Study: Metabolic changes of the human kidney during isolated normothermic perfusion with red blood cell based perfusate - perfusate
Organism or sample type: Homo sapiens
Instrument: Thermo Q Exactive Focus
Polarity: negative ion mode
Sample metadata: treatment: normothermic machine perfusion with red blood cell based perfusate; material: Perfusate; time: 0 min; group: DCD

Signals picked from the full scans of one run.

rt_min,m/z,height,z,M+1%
1.18,218.057,4.0e4,-,-
1.18,315.137,3.7e4,-,-
1.18,367.158,2.9e4,-,-
1.19,172.025,6.8e4,-,-
1.19,369.174,4.2e4,-,-
1.20,146.908,5.9e4,-,-
1.21,178.880,9.7e4,-,-
1.21,180.879,3.6e4,-,-
1.22,181.917,3.5e4,-,-
1.22,179.918,8.1e4,-,-
1.23,695.311,2.3e5,1,41
1.24,238.579,4.8e4,-,-
1.26,91.022,8.3e4,-,-
1.27,238.078,2.0e5,-,-
1.27,388.155,5.7e4,-,-
1.27,194.940,3.3e4,-,-
1.29,265.181,3.2e4,-,-
1.29,91.022,1.7e5,-,-
1.29,179.056,4.2e4,-,-
1.30,359.084,3.7e4,-,-
1.30,176.984,1.3e5,-,-
1.30,398.354,4.7e4,-,-
1.31,194.082,8.8e4,-,-
1.31,452.072,3.5e4,-,-
1.32,198.954,4.3e4,-,-
1.32,382.332,2.9e4,-,-
1.33,299.081,1.2e5,-,-
1.33,389.291,1.2e5,1,21
1.33,417.322,7.8e4,1,26
1.34,221.104,2.2e5,-,-
1.34,96.986,7.5e4,-,-
1.34,152.986,8.3e4,-,-
1.34,143.008,4.4e4,-,-
1.36,207.139,1.5e5,1,12
1.38,213.124,1.5e5,-,-
1.38,140.986,6.0e4,-,-
1.38,225.069,2.1e5,2,22
1.38,96.986,8.1e4,-,-
1.40,299.201,5.1e4,-,-
1.41,208.926,4.9e4,-,-
1.41,172.025,4.1e4,-,-
1.41,445.200,4.0e4,-,-
1.41,394.333,3.2e4,-,-
1.41,396.218,3.6e4,-,-
1.42,364.056,3.2e4,-,-
1.43,211.046,7.7e4,-,-
1.43,328.236,7.3e4,-,-
1.43,447.082,4.4e4,-,-
1.43,432.088,4.4e4,-,-
1.43,222.108,3.0e4,-,-
1.44,120.035,7.3e4,-,-
1.44,250.145,5.6e4,-,-
1.45,187.007,2.6e5,-,-
1.45,381.374,4.6e4,-,-
1.45,423.384,3.6e4,-,-
1.46,232.059,4.7e4,-,-
1.46,121.944,3.6e4,-,-
1.46,304.035,3.0e4,-,-
1.46,188.986,1.4e5,-,-
1.46,130.957,4.5e4,-,-
1.46,138.987,3.2e4,-,-
1.47,431.087,1.4e5,-,-
1.47,387.097,1.3e5,-,-
1.47,119.061,9.5e4,-,-
1.47,521.083,9.0e4,-,-
1.47,96.986,8.4e4,-,-
1.47,330.919,7.5e4,-,-
1.47,297.280,7.4e4,-,-
1.47,361.235,6.6e4,-,-
1.47,397.368,6.1e4,-,-
1.47,243.179,5.9e4,-,-
1.47,359.083,5.4e4,-,-
1.47,333.131,4.9e4,-,-
1.47,161.072,4.8e4,-,-
1.47,367.246,4.8e4,-,-
1.47,339.326,4.6e4,-,-
1.47,185.996,4.4e4,-,-
1.47,243.053,3.8e4,-,-
1.47,377.236,2.4e5,1,23
1.47,375.221,2.1e5,-,-
1.47,286.202,2.0e5,1,16
1.47,329.270,1.9e5,-,-
1.47,309.280,1.8e5,1,23
1.47,318.228,1.8e5,-,-
1.47,445.085,1.4e5,1,39
1.47,141.011,1.4e5,-,-
1.47,389.076,1.3e5,-,-
1.47,359.047,1.3e5,-,-
1.47,329.248,1.3e5,-,-
1.47,307.264,1.1e5,-,-
1.47,226.181,1.1e5,-,-
1.47,411.384,1.1e5,-,-
1.47,119.947,1.0e5,-,-
1.47,449.062,9.7e4,-,-
1.47,211.134,9.7e4,-,-
1.47,337.311,9.5e4,-,-
1.47,319.152,9.5e4,-,-
1.47,204.981,9.4e4,-,-
1.47,301.060,9.3e4,-,-
1.47,295.264,9.1e4,-,-
1.47,246.075,8.9e4,-,-
1.47,507.031,8.3e4,-,-
1.47,343.266,8.3e4,-,-
1.47,341.250,7.7e4,-,-
1.47,137.072,6.8e4,-,-
1.47,116.010,6.5e4,-,-
1.47,235.120,6.4e4,-,-
1.47,383.189,6.2e4,-,-
1.47,344.244,5.9e4,-,-
1.47,563.504,5.8e4,-,-
1.47,339.254,5.7e4,-,-
1.47,210.077,4.0e4,-,-
1.47,128.950,3.8e4,-,-
1.47,368.317,3.7e4,-,-
1.47,116.072,3.5e4,-,-
1.47,231.124,3.1e4,-,-
1.48,315.058,2.3e5,-,-
1.48,421.281,1.2e5,-,-
1.48,226.061,1.1e5,-,-
1.48,537.489,8.5e4,-,-
1.48,449.312,8.4e4,-,-
1.48,146.025,7.6e4,-,-
1.48,206.929,7.3e4,-,-
1.48,454.052,7.1e4,-,-
1.48,169.050,6.6e4,-,-
1.48,441.395,6.3e4,-,-
1.48,181.036,6.3e4,-,-
1.48,197.118,6.3e4,-,-
1.48,206.163,6.0e4,-,-
1.48,285.065,6.0e4,-,-
1.48,270.088,4.8e4,-,-
1.48,153.044,4.7e4,-,-
1.48,581.049,4.4e4,-,-
1.48,156.012,4.0e4,-,-
1.48,189.862,3.9e4,-,-
1.48,445.200,3.9e4,-,-
1.48,226.025,3.4e4,-,-
1.48,301.023,2.2e5,-,-
1.48,539.505,1.6e5,1,40
1.48,152.986,8.5e4,-,-
1.48,172.991,8.1e4,-,-
1.48,242.038,8.0e4,-,-
1.48,431.032,8.0e4,-,-
1.48,144.045,7.6e4,-,-
1.48,355.158,7.6e4,-,-
1.48,535.473,7.1e4,-,-
1.48,131.061,6.8e4,-,-
1.48,181.992,5.6e4,-,-
1.48,150.002,4.9e4,-,-
1.49,309.172,2.1e5,-,-
1.49,375.024,2.0e5,1,27
1.49,245.895,2.0e5,-,-
1.49,337.236,2.0e5,1,26
1.49,511.473,1.9e5,-,-
1.49,298.046,1.8e5,-,-
1.49,448.065,1.7e5,-,-
1.49,380.032,1.6e5,-,-
1.49,317.054,1.6e5,-,-
1.49,138.020,1.5e5,-,-
1.49,538.642,1.5e5,-,-
1.49,420.419,1.4e5,-,-
1.49,349.353,1.3e5,-,-
1.49,365.267,1.3e5,-,-
1.49,341.269,1.3e5,-,-
1.49,178.880,1.2e5,-,-
1.49,433.012,1.2e5,-,-
1.49,357.013,1.0e5,-,-
1.49,358.992,9.9e4,-,-
1.49,195.139,7.2e4,-,-
1.49,275.202,6.9e4,-,-
1.49,317.037,6.5e4,-,-
1.49,325.238,6.5e4,-,-
1.49,187.051,6.2e4,-,-
1.49,439.379,5.9e4,-,-
1.49,150.009,5.4e4,-,-
1.49,214.047,5.0e4,-,-
1.49,441.358,4.5e4,-,-
1.50,508.743,2.7e5,-,-
1.50,271.228,2.7e5,1,20
1.50,248.080,2.0e5,-,-
1.50,225.186,2.0e5,-,-
1.50,327.253,1.9e5,-,-
1.50,137.024,1.8e5,-,-
1.50,356.171,1.6e5,-,-
1.50,302.984,1.6e5,-,-
1.50,187.097,1.5e5,-,-
1.50,377.003,1.3e5,-,-
1.50,143.151,1.1e5,-,-
1.50,509.605,1.1e5,-,-
1.50,155.071,9.3e4,-,-
1.50,449.043,8.3e4,-,-
1.50,312.379,8.2e4,-,-
1.50,250.343,7.2e4,-,-
1.50,421.332,6.7e4,-,-
1.50,287.150,6.6e4,-,-
1.50,397.332,6.6e4,-,-
1.50,211.170,6.5e4,-,-
1.50,243.124,6.3e4,-,-
1.50,301.165,5.8e4,-,-
1.50,435.347,5.8e4,-,-
